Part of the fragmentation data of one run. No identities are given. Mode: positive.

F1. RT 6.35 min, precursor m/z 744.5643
#m/z (Th)|height
81.0404|6.3
145.0784|6.1
184.0543|100.0
185.0559|8.7
194.9831|11.6
247.2274|5.8
257.2112|9.5
272.2455|54.2
273.2483|8.7
274.2399|18.6
275.2245|34.8
276.2264|6.3
280.2503|9.2
292.2526|32.3
336.2801|7.7
491.3686|7.2
528.4727|6.2
529.4791|8.5
546.4865|33.0
547.4888|11.9
564.4964|26.3
565.4980|8.6

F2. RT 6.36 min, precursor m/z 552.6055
#m/z (Th)|height
223.0500|3.1
268.2829|2.1
282.3036|3.8
283.3047|1.5
296.3204|62.5
297.3250|9.3
300.3161|4.9
355.0614|1.8
534.5920|10.6
535.5966|2.1
550.6254|10.3
552.6066|100.0

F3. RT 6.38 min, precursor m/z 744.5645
#m/z (Th)|height
81.0393|4.2
135.0915|4.1
184.0545|100.0
185.0592|5.8
194.9835|14.1
245.2146|3.8
247.2334|4.2
257.2149|9.9
260.2259|6.3
272.2455|28.5
273.2481|6.7
274.2396|10.6
275.2247|22.3
276.2303|8.6
292.2513|21.1
293.2578|4.7
492.3808|4.4
514.4632|5.0
546.4827|16.7
547.4860|5.1
564.4961|8.5
565.4926|4.7

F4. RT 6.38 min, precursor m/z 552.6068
#m/z (Th)|height
223.0461|2.3
226.0266|1.3
282.2995|2.0
283.3076|1.7
284.9964|1.4
294.3116|1.3
296.3200|56.2
297.3239|9.9
300.3136|3.6
355.0657|2.2
356.0547|1.4
534.5991|8.9
535.5961|2.9
550.6270|11.9
552.6062|100.0

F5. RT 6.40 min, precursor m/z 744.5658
#m/z (Th)|height
117.0443|5.2
124.9760|4.9
145.0799|4.8
184.0543|100.0
194.9845|19.7
254.2332|9.6
257.2099|12.1
272.2453|49.2
273.2489|11.2
274.2404|23.5
275.2245|21.8
280.2535|5.6
292.2528|26.6
293.2493|9.0
336.2755|6.4
364.3132|5.0
467.3682|7.0
528.4766|8.1
546.4850|22.9
547.4875|13.5
564.4962|16.1
565.5021|9.5

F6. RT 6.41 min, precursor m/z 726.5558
#m/z (Th)|height
124.9773|2.8
131.0625|3.2
135.0930|2.9
145.0791|6.8
159.0952|3.2
184.0535|100.0
193.1786|3.1
245.2130|7.2
257.2115|8.5
274.2411|13.6
275.2260|12.1
276.2293|3.0
292.2550|6.0
336.2810|2.9
528.4827|3.0
542.4899|5.9
546.4794|5.9
547.4862|3.0
551.5046|3.0
552.5052|2.6
666.4804|6.0
667.4866|3.1

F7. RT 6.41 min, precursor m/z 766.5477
#m/z (Th)|height
184.0542|11.8
198.9573|2.7
467.3626|2.2
507.3621|3.0
591.4704|2.1
604.5394|3.5
624.3752|4.7
763.6044|2.5
764.5477|2.2
764.6168|2.2
766.5474|100.0

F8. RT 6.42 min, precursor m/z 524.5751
#m/z (Th)|height
268.2872|28.8
269.2884|7.4
283.2541|8.8
296.3207|34.7
297.3217|5.9
506.5668|6.8
522.5956|28.3
524.5760|100.0

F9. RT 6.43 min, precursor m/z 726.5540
#m/z (Th)|height
86.0645|2.8
124.9752|2.9
145.0796|3.1
159.0943|2.3
184.0538|100.0
185.0597|2.8
191.1629|2.4
208.1893|2.3
245.2150|3.9
257.2137|5.2
258.2189|4.1
274.2408|12.9
275.2250|9.9
276.2203|3.1
292.2506|3.3
314.2705|2.1
516.4698|2.1
528.4780|6.4
542.4855|6.5
546.4846|10.7
551.5032|6.1
666.4875|7.2

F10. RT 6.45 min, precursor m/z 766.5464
#m/z (Th)|height
184.0531|29.7
185.0565|5.3
279.2170|3.8
437.1853|4.0
467.3672|4.3
591.4984|4.7
604.5457|6.7
605.5375|4.9
624.3715|6.2
763.4977|4.0
763.6287|4.1
764.4688|4.0
764.5698|4.6
766.5453|100.0

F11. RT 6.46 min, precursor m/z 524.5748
#m/z (Th)|height
149.1078|3.0
184.8702|4.0
240.2537|3.6
268.2842|38.6
269.2881|9.8
272.2805|5.5
283.2489|4.4
296.3188|33.8
297.3230|13.8
300.3146|5.3
506.5663|7.4
507.5589|4.4
522.5953|48.5
524.5743|100.0

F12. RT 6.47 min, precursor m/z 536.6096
#m/z (Th)|height
223.0446|4.7
237.0932|3.0
256.2487|7.2
264.2523|3.9
283.2468|4.7
284.2800|4.5
296.3149|5.3
311.2875|5.6
534.5966|5.3
536.6122|100.0

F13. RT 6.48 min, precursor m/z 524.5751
#m/z (Th)|height
268.2892|27.0
269.2874|7.3
272.2807|4.8
282.3113|2.6
283.2507|7.6
296.3198|36.8
300.3144|5.3
506.5650|8.7
507.5650|2.9
522.5153|2.9
522.5943|37.5
524.5738|100.0

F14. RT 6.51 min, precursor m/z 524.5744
#m/z (Th)|height
268.2861|33.5
269.2904|8.9
272.2820|2.8
283.2498|4.9
296.3203|49.0
297.3233|13.2
298.3304|3.4
300.3133|2.6
506.5652|9.7
507.5663|7.7
522.5960|49.6
524.5739|100.0

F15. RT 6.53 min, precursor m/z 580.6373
#m/z (Th)|height
209.0623|4.3
268.2870|12.2
296.3197|15.0
297.3208|5.5
324.3548|14.7
325.3599|9.3
352.3838|5.7
562.6210|3.9
578.6047|4.5
580.6376|100.0

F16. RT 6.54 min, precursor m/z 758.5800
#m/z (Th)|height
83.0557|3.3
107.0552|4.3
145.0775|3.2
159.0946|3.1
184.0544|100.0
185.0538|4.2
245.2146|3.0
257.2122|10.3
268.2515|3.7
274.2384|10.0
275.2238|14.7
280.2497|5.6
286.2618|19.6
292.2509|12.9
293.2326|3.4
310.2657|3.5
560.5042|12.3
561.5074|6.0
562.5090|2.7
578.5154|10.7
579.5148|5.8
603.5377|5.1

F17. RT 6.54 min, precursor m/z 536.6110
#m/z (Th)|height
208.1920|4.0
256.2488|3.9
282.3000|2.8
283.2486|2.3
284.2886|2.3
284.3235|3.8
296.3165|1.9
311.2869|5.9
534.4539|2.0
536.6113|100.0

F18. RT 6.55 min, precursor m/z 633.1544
#m/z (Th)|height
223.0481|8.3
224.0497|9.0
281.0412|5.3
284.9970|6.7
286.9934|5.6
299.0495|4.5
300.0501|4.2
301.0518|8.0
324.3523|3.8
352.3896|5.8
355.0595|5.3
356.0619|10.0
357.0574|14.1
358.0605|4.5
359.0123|5.0
631.4310|3.5
633.1520|100.0

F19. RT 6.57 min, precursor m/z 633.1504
#m/z (Th)|height
223.0469|10.5
224.0463|5.4
225.0457|8.1
227.0247|3.3
281.0356|3.0
284.9982|6.4
286.0027|2.8
286.9962|7.3
299.0468|7.4
300.0498|6.2
301.0505|6.2
302.0481|2.8
355.0609|7.8
356.0608|7.8
357.0582|17.7
358.0593|5.1
361.0190|3.9
373.0909|4.2
431.0750|2.9
631.4458|3.2
631.4882|3.8
633.1501|100.0

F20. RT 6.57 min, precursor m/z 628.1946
#m/z (Th)|height
73.0144|7.7
149.0226|7.8
167.0320|7.1
223.0465|46.4
224.0470|11.4
225.0263|32.8
266.9847|9.9
281.0381|15.6
284.9982|38.7
285.9972|10.8
299.0484|45.7
300.0525|14.1
301.0482|8.2
341.0092|7.4
355.0616|100.0
356.0628|41.3
357.0587|14.8
359.0215|22.1
371.0933|24.0
372.0967|7.3
429.0849|6.8
625.0370|7.8

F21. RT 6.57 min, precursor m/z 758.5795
#m/z (Th)|height
184.0296|3.8
184.0546|100.0
185.0573|6.8
245.2086|3.9
257.2145|7.9
274.2415|10.8
275.2264|7.6
280.2467|5.0
286.2601|24.5
287.2726|5.1
292.2527|10.7
300.2761|3.5
350.2947|4.4
505.3820|4.8
507.3589|3.9
542.4907|4.0
560.5012|8.6
561.5150|4.9
578.5120|10.4
579.5151|5.1
603.5350|13.0
619.5339|6.0

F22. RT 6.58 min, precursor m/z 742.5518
#m/z (Th)|height
94.0368|14.0
145.0769|13.8
181.1397|15.6
184.0541|100.0
194.9849|23.5
257.2106|19.8
261.2069|14.5
273.2056|14.3
274.2390|15.7
275.2269|16.0
278.2358|22.5
279.2419|12.8
290.2372|67.2
291.2347|16.6
308.2472|24.8
348.2804|12.9
364.3153|14.9
544.4687|19.0
545.4758|14.4
560.4971|11.7
562.4770|50.0
563.4908|15.6

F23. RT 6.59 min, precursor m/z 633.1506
#m/z (Th)|height
167.0364|4.5
223.0478|10.9
224.0473|3.9
225.0280|6.3
226.0333|3.1
227.0284|2.6
268.9820|4.9
285.0032|6.4
285.9941|4.7
286.9951|8.3
299.0500|8.4
300.0565|4.6
301.0505|8.2
324.3508|4.0
355.0585|7.2
356.0588|7.6
357.0591|13.2
358.0595|6.6
361.0175|5.1
373.0871|4.7
631.4423|3.4
633.1511|100.0

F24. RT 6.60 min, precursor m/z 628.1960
#m/z (Th)|height
167.0344|10.0
223.0476|55.4
224.0476|13.2
225.0258|28.9
266.9844|18.1
281.0389|13.4
284.9977|44.4
285.9960|11.2
286.9940|12.0
299.0508|53.1
300.0493|24.0
301.0475|8.5
355.0611|100.0
356.0609|59.8
357.0609|25.4
358.0580|8.5
359.0206|20.1
371.0943|23.7
372.0903|9.4
373.0795|8.0
429.0784|11.4
625.0345|8.9

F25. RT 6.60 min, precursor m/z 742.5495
#m/z (Th)|height
93.0399|12.6
105.0415|13.0
145.0788|9.8
181.1416|7.6
184.0541|100.0
194.9846|23.8
257.2153|13.6
272.2424|7.8
274.2409|12.7
275.2252|18.4
278.2348|20.6
290.2370|34.0
291.2215|11.6
292.2480|9.3
308.2504|11.2
491.3730|9.0
544.4678|13.9
545.4857|7.7
560.5012|10.8
562.4821|17.4
563.4917|7.4
603.5252|7.0

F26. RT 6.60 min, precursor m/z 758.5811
#m/z (Th)|height
124.9736|4.0
155.1212|5.0
163.1260|3.2
184.0546|100.0
185.0546|3.8
233.2099|4.1
251.2212|4.1
257.2118|4.3
268.2528|4.7
274.2400|4.0
275.2252|8.2
286.2619|15.6
287.2675|4.4
292.2565|6.7
310.2615|3.3
542.4893|3.2
560.4986|10.8
561.5095|4.4
573.5037|3.8
578.5107|7.8
603.5306|4.1
619.5362|4.6

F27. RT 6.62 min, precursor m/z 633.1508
#m/z (Th)|height
223.0469|7.8
224.0490|4.2
225.0428|7.1
227.0252|5.4
281.0375|4.5
283.0338|8.4
286.9936|8.5
299.0494|10.9
300.0507|5.6
301.0451|11.5
302.0453|4.2
324.3557|8.0
352.3831|5.6
355.0602|12.9
356.0569|10.0
357.0585|28.6
358.0590|4.2
359.0246|7.1
361.0263|9.6
373.0915|5.5
618.6847|5.2
633.1499|100.0

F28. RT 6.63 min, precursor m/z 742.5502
#m/z (Th)|height
93.0416|9.0
94.0370|10.2
105.0409|8.9
181.1397|8.6
184.0540|100.0
194.9831|22.0
245.2095|10.0
257.2112|13.8
272.2454|10.4
274.2400|18.8
275.2263|10.0
278.2355|25.3
290.2363|58.7
291.2375|20.5
292.2478|11.2
308.2457|17.7
348.2831|9.5
544.4675|15.8
560.5001|10.3
562.4783|28.7
563.4842|22.7
724.5395|9.1

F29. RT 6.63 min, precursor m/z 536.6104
#m/z (Th)|height
109.0749|1.8
208.1877|2.5
256.2498|5.6
282.3051|1.8
283.2606|2.7
284.2836|2.9
284.3221|2.5
311.2840|4.3
355.0611|1.9
534.6026|2.1
536.6119|100.0

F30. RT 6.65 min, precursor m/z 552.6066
#m/z (Th)|height
85.0697|1.0
105.0418|1.1
109.0730|1.0
137.1092|0.8
268.2851|1.2
282.3029|2.6
283.3066|0.7
284.3152|0.8
296.3211|56.6
297.3255|13.0
298.2930|1.1
298.3240|1.8
300.3156|7.5
301.3196|2.0
324.3495|1.7
383.2332|0.7
534.5945|8.0
535.6021|3.7
550.6263|11.2
552.6064|100.0

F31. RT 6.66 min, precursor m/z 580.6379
#m/z (Th)|height
135.0540|3.4
268.2877|4.8
296.3208|24.4
297.3214|5.5
324.3536|19.6
325.3562|5.6
352.3853|5.4
562.6219|8.4
578.4164|3.3
578.5872|3.7
578.6613|4.1
580.6365|100.0

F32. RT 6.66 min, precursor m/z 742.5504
#m/z (Th)|height
81.0382|3.9
145.0809|4.7
165.0724|5.1
184.0533|100.0
194.9848|22.6
245.2093|6.7
257.2151|8.4
274.2419|10.1
275.2256|9.3
278.2356|6.6
290.2382|5.2
291.2386|7.4
292.2565|6.6
308.2430|6.2
467.3628|7.8
491.3707|4.2
544.4719|5.4
551.4990|4.1
560.5059|6.9
562.4836|7.5
575.4998|5.0
740.5951|4.5

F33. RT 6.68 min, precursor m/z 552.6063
#m/z (Th)|height
83.0549|1.1
184.8688|1.2
260.2248|0.8
268.2879|1.3
282.3070|1.6
283.2491|0.8
296.3200|60.3
297.3223|15.7
298.3361|1.8
300.3156|6.1
301.3191|1.1
324.3547|1.3
355.0595|1.7
493.8079|0.7
494.5026|0.7
534.5933|8.0
535.5966|3.2
550.5225|1.1
550.6259|11.7
552.6064|100.0

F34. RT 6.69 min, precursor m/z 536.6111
#m/z (Th)|height
208.1892|4.4
256.2501|4.6
274.2661|2.4
282.2671|4.4
282.3006|2.0
297.3272|1.9
311.2813|2.9
478.5011|2.5
534.5936|3.8
536.6118|100.0

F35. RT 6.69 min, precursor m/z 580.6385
#m/z (Th)|height
268.2865|12.0
272.2809|2.5
296.3203|16.0
297.3198|5.5
300.3162|5.5
312.2872|2.6
324.3508|18.3
325.3554|4.0
328.3490|2.8
352.3867|11.0
562.6276|14.1
563.6293|4.2
578.5874|3.5
578.6554|6.1
580.6387|100.0

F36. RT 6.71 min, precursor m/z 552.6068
#m/z (Th)|height
123.0957|0.7
133.0636|0.7
268.2869|1.4
282.3078|2.7
283.2501|0.8
283.3051|0.7
284.3205|0.9
294.3066|0.9
296.3204|56.6
297.3257|11.8
298.3317|1.2
299.0562|0.8
300.3151|4.8
301.3176|1.4
307.1427|0.7
324.3525|0.7
338.3718|0.8
534.5989|5.7
535.5952|3.4
549.3791|0.8
550.6249|11.3
552.6069|100.0

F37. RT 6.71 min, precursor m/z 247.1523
#m/z (Th)|height
83.0293|4.8
107.0323|10.5
124.0616|100.0
125.0625|5.3
148.0632|40.8
165.0952|11.5

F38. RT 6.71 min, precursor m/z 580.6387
#m/z (Th)|height
184.0545|2.9
268.2842|4.6
296.3205|14.1
297.3214|2.4
324.3517|14.4
325.3548|6.2
352.3902|2.3
558.0145|3.1
562.6262|5.4
563.6273|5.0
580.6382|100.0

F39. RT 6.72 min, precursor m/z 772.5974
#m/z (Th)|height
131.0595|11.4
145.0773|9.9
155.1206|10.9
184.0543|45.6
245.2111|14.1
247.2273|11.3
257.2123|25.7
274.2402|29.9
275.2252|58.5
276.2274|18.8
280.2497|15.5
282.2668|18.4
292.2507|46.7
293.2448|12.1
300.2788|100.0
301.2811|22.0
310.2632|19.0
556.5080|23.0
574.5184|42.8
575.5214|27.2
592.5271|46.1
593.5331|14.2

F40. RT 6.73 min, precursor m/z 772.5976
#m/z (Th)|height
131.0610|8.3
155.1221|7.6
184.0537|27.6
245.2106|13.8
247.2296|14.6
257.2124|40.6
274.2411|32.6
275.2250|65.1
280.2522|18.5
292.2522|57.1
293.2501|11.0
300.2791|100.0
301.2820|19.7
310.2626|10.5
364.3080|8.0
556.5076|11.6
557.5093|11.7
562.5139|8.0
574.5182|47.0
575.5236|19.8
592.5285|41.6
593.5341|14.5

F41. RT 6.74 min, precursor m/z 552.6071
#m/z (Th)|height
177.0727|0.7
268.2851|1.6
282.3049|3.0
283.2536|0.7
296.3201|52.2
297.3227|9.8
298.3316|1.5
299.2703|0.7
300.3152|6.3
301.3173|1.6
302.3247|0.6
324.3550|1.5
325.3540|0.6
532.5787|0.6
534.5966|7.6
535.6016|3.7
536.6058|1.1
550.6266|10.6
552.6053|100.0

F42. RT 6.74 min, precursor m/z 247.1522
#m/z (Th)|height
83.0299|4.6
107.0331|4.6
124.0616|100.0
125.0620|7.3
148.0640|19.0
165.0933|11.5
189.0932|2.6
206.1236|3.4

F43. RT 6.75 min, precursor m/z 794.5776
#m/z (Th)|height
109.0740|1.0
184.0539|14.7
185.0497|1.4
794.5787|100.0

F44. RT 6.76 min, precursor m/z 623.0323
#m/z (Th)|height
125.9660|4.8
269.9251|4.6
287.9370|5.0
289.9318|8.0
329.9475|4.7
331.9442|12.7
333.9413|4.6
351.9515|7.2
353.9480|5.5
373.9568|5.0
393.9641|25.8
395.9604|5.0
413.9709|15.4
415.9663|15.2
455.9832|20.7
457.9804|7.0
475.9891|21.3
477.9860|42.2
540.0043|99.1
541.0047|13.2
558.0140|37.3
623.0319|100.0

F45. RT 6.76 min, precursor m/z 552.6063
#m/z (Th)|height
85.0704|0.8
225.0245|0.7
237.0942|0.7
239.2234|0.8
268.2845|0.8
282.3021|2.0
283.2511|1.0
294.3070|0.9
296.3202|55.0
297.3233|12.5
298.3285|1.7
300.3162|5.5
301.3200|1.7
311.2876|0.8
324.3503|1.3
352.3920|0.7
534.5933|7.4
535.6019|3.8
536.5976|0.9
549.3634|0.7
550.6261|11.5
552.6064|100.0

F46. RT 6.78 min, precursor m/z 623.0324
#m/z (Th)|height
269.9246|5.2
289.9320|6.6
291.9268|4.9
329.9496|4.2
331.9455|11.6
333.9409|4.1
351.9508|6.8
352.9347|4.2
373.9575|5.7
393.9644|25.2
413.9717|12.9
415.9664|14.7
455.9832|19.7
457.9779|5.9
475.9908|23.2
477.9855|38.8
478.9842|4.2
540.0043|95.8
541.0069|11.8
558.0158|34.6
559.0172|4.2
623.0322|100.0

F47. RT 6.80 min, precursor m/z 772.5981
#m/z (Th)|height
145.0787|10.6
155.1211|15.6
184.0537|55.8
245.2133|17.5
247.2276|12.4
257.2131|44.6
258.2163|9.5
274.2411|25.6
275.2246|58.4
276.2297|9.7
280.2509|18.5
282.2722|17.8
292.2534|56.7
293.2544|24.5
300.2797|100.0
301.2829|26.4
310.2654|10.0
556.5078|16.7
574.5233|42.4
575.5198|18.6
592.5290|43.3
593.5333|16.2

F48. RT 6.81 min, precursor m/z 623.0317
#m/z (Th)|height
289.9332|6.4
331.9427|12.3
351.9516|8.9
373.9567|4.0
393.9638|22.5
413.9721|12.0
415.9678|11.7
455.9828|16.6
457.9799|6.2
475.9902|18.3
477.9856|31.9
540.0044|86.4
541.0099|8.9
558.0159|29.5
623.0319|100.0

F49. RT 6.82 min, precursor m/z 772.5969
#m/z (Th)|height
93.0405|9.0
135.0918|14.9
138.0677|14.9
184.0537|100.0
194.9847|18.7
245.2128|15.6
257.2101|9.0
274.2408|33.5
275.2242|34.1
276.2381|11.0
280.2540|10.8
292.2526|32.0
293.2546|14.9
300.2798|66.8
301.2852|22.6
556.5050|9.9
557.5126|8.9
574.5149|28.9
575.5196|15.8
592.5182|12.4
769.5649|8.7
770.5479|10.6

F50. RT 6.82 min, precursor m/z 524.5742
#m/z (Th)|height
109.0717|2.9
268.2862|39.9
269.2919|4.0
270.2929|2.1
271.3084|1.7
272.2845|3.9
273.2828|3.6
282.3038|1.7
283.2546|3.0
296.3200|35.3
297.3251|11.3
301.3210|1.6
506.5627|15.6
507.5784|2.2
522.4992|1.9
522.5955|53.8
524.5737|100.0

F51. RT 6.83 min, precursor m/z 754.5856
#m/z (Th)|height
131.0635|22.3
145.0774|32.8
184.0546|50.8
193.1773|15.8
245.2125|43.7
257.2121|70.8
258.2178|24.8
274.2411|83.3
275.2245|100.0
276.2289|24.5
278.2339|24.1
290.2329|22.3
292.2545|29.8
300.2795|29.0
342.2924|16.2
556.5095|33.1
570.5206|23.6
574.5201|70.4
575.5227|29.7
576.4969|16.0
694.5109|17.7
736.5715|17.2

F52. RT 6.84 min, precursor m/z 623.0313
#m/z (Th)|height
269.9255|4.0
287.9354|4.0
289.9303|6.0
290.9140|5.0
329.9497|4.0
331.9440|13.3
351.9534|7.9
353.9469|5.3
373.9566|4.0
393.9639|21.1
395.9617|4.1
413.9717|14.3
415.9664|14.4
455.9831|20.0
457.9794|5.6
475.9902|20.8
477.9852|36.3
540.0046|95.8
541.0074|12.8
558.0150|31.7
623.0318|100.0

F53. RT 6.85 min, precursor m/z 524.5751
#m/z (Th)|height
268.2879|40.5
269.2889|9.3
272.2816|1.9
273.2845|2.0
282.3042|1.8
283.2491|2.0
296.3205|38.7
297.3253|11.4
298.3265|2.0
300.3107|2.2
506.5589|8.5
507.5584|4.4
522.5316|1.9
522.5941|43.0
524.5745|100.0

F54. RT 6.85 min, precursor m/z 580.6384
#m/z (Th)|height
184.0524|2.9
268.2838|7.8
296.3194|19.9
297.3243|3.7
311.2823|2.5
324.3514|19.5
325.3571|5.1
328.3493|2.2
352.3858|8.6
353.3928|2.2
562.6241|4.8
563.6333|2.5
577.4856|4.2
578.4377|3.7
578.5890|2.7
578.6514|4.1
580.6385|100.0

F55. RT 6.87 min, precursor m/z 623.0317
#m/z (Th)|height
269.9250|4.0
289.9311|5.0
331.9440|11.0
351.9504|6.7
393.9643|21.5
395.9594|4.1
413.9710|13.3
415.9671|11.1
455.9822|16.0
457.9788|5.8
475.9902|18.8
477.9859|34.8
540.0042|88.4
541.0070|9.1
558.0148|29.0
623.0315|100.0

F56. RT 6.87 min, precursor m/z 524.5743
#m/z (Th)|height
254.2716|2.2
268.2858|25.3
269.2921|6.5
270.2997|1.8
272.2766|2.2
282.3031|1.9
283.2530|2.7
296.3205|35.7
297.3237|9.4
300.3157|2.8
301.3190|1.6
506.5624|11.1
507.5667|4.3
522.5937|44.0
524.5748|100.0

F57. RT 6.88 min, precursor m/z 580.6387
#m/z (Th)|height
268.2850|7.1
296.3199|20.1
297.3203|5.4
300.3191|2.7
301.3094|2.0
324.3525|15.2
325.3568|4.9
329.3582|1.9
352.3849|4.6
353.3881|1.9
562.6259|12.3
563.6331|2.8
578.4327|2.3
578.6496|3.6
580.6367|100.0

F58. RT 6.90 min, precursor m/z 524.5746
#m/z (Th)|height
149.1095|1.4
254.2662|1.4
268.2876|30.1
269.2902|8.2
270.2941|1.9
272.2814|3.9
273.2823|1.5
282.3003|2.2
286.3000|1.4
296.3193|28.1
297.3253|9.0
300.3140|3.3
506.5609|9.0
507.5647|2.2
522.5004|1.5
522.5966|44.0
524.5740|100.0

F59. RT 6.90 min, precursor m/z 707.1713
#m/z (Th)|height
184.0540|75.4
185.0563|4.1
223.0470|7.3
286.9958|4.1
299.0503|7.9
301.0485|4.3
343.0104|3.0
355.0609|11.4
356.0633|9.7
357.0607|15.0
358.0642|3.0
359.0212|6.2
361.0184|8.5
371.0927|3.0
372.0914|3.1
373.0895|4.4
375.0726|3.1
429.0818|3.1
431.0799|3.7
432.0846|2.9
551.3282|3.0
707.1716|100.0

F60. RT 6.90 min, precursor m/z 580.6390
#m/z (Th)|height
123.0172|2.6
267.1115|2.0
268.2871|4.6
296.3198|18.0
297.3228|3.9
300.3143|2.0
324.3539|24.0
325.3582|4.3
328.3448|2.4
352.3856|4.0
558.0198|2.2
562.6263|8.2
563.6342|4.3
578.6536|3.9
580.6367|100.0

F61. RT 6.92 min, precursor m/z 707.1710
#m/z (Th)|height
184.0537|57.2
185.0567|8.0
223.0459|9.5
224.0472|3.2
225.0437|4.3
284.9975|5.0
285.9977|3.8
286.9977|3.8
299.0495|6.0
300.0491|4.4
301.0484|5.8
355.0610|7.5
356.0623|6.8
357.0600|16.7
358.0604|3.5
359.0206|3.9
360.0194|5.7
361.0213|7.5
373.0919|3.3
429.0857|2.6
431.0836|3.4
707.1704|100.0

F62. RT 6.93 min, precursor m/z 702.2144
#m/z (Th)|height
73.0142|7.7
167.0340|10.0
184.0536|100.0
223.0471|34.8
224.0493|11.4
225.0268|18.0
281.0370|9.6
284.9990|23.0
297.0693|7.8
299.0510|39.9
300.0524|7.8
341.0070|11.5
355.0610|71.8
356.0627|30.5
357.0567|17.2
359.0208|42.1
360.0198|15.8
361.0183|7.6
371.0924|15.5
372.0953|7.1
373.0808|7.0
429.0810|19.6

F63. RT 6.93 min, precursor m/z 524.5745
#m/z (Th)|height
179.1284|1.5
190.8816|2.2
268.2867|27.9
269.2913|8.9
270.2940|1.5
272.2838|3.2
273.2840|1.4
282.3091|3.3
283.2567|1.3
296.3206|32.1
297.3206|9.7
300.3123|2.8
324.3566|1.7
506.5622|7.0
507.5695|4.9
521.2769|2.0
522.5943|40.9
524.5735|100.0

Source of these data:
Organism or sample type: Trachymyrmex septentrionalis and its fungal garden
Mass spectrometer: impact HD
Latitude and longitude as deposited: 34.92 N, 79.35 W
Extract: dichloromethane:methanol 2:1
Material: fungus garden
Chamber: top
Title: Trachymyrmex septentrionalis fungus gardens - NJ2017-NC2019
